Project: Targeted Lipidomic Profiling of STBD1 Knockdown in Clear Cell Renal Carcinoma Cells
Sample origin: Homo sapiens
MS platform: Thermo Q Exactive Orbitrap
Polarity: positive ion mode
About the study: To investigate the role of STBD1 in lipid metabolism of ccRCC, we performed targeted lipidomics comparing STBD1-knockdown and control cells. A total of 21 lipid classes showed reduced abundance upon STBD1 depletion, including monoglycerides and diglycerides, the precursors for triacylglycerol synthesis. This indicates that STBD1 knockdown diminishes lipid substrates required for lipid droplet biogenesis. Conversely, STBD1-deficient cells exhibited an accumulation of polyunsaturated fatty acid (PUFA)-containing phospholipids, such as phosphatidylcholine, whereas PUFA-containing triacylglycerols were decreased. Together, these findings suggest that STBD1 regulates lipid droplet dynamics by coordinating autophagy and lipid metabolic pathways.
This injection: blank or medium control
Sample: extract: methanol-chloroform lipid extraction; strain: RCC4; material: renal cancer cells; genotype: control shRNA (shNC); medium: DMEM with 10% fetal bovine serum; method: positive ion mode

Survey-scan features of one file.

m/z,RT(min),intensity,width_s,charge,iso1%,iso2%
778.6925,15.35,2.4e4,12,-,-,-
884.7439,15.35,2.2e4,13,-,-,-
907.7288,15.41,2.4e5,6,1,62,-
665.4607,15.41,4.1e4,52,-,-,-
671.4629,15.41,2.4e4,149,-,-,-
497.4243,15.41,2.3e4,60,-,-,-
213.1484,15.41,2.2e4,8,-,-,-
383.2791,15.41,2.1e4,49,-,-,-
1244.3627,15.44,4.1e5,7,1,96,81
606.6547,15.44,3.4e5,6,1,48,-
1243.3620,15.44,3.1e5,7,-,-,-
901.6465,15.44,2.2e5,11,1,80,-
216.9227,15.44,1.6e5,187,-,-,-
740.6760,15.44,8.8e4,8,1,56,-
218.9196,15.44,5.8e4,157,-,-,-
239.1487,15.44,4.6e4,120,-,-,-
241.2159,15.44,4.4e4,87,-,-,-
628.4994,15.44,4.3e4,60,-,-,-
752.5646,15.44,3.7e4,10,-,-,-
902.7568,15.44,3.7e4,15,1,68,-
217.1949,15.44,3.3e4,52,-,-,-
441.2986,15.44,3.2e4,12,-,-,-
400.8276,15.44,2.6e4,33,-,-,-
419.3155,15.44,2.6e4,11,-,-,-
402.8245,15.44,2.5e4,20,-,-,-
425.3661,15.44,2.3e4,23,-,-,-
305.1569,15.44,2.3e4,29,-,-,-
566.8893,15.44,2.2e4,16,-,-,-
236.1642,15.44,2.2e4,47,-,-,-
614.8192,15.44,2.1e4,41,-,-,-
213.1848,15.44,2.1e4,46,-,-,-
546.8315,15.44,2.1e4,164,-,-,-
693.4448,15.44,2.0e4,123,-,-,-
286.3101,15.44,1.8e4,8,-,-,-
210.1850,15.44,1.8e4,24,-,-,-
771.6471,15.47,1.2e5,8,1,36,-
766.6919,15.47,7.2e4,10,1,57,-
410.8565,15.47,4.4e4,156,-,-,-
1401.9816,15.47,4.3e4,10,-,-,-
944.7711,15.47,3.3e4,7,-,-,-
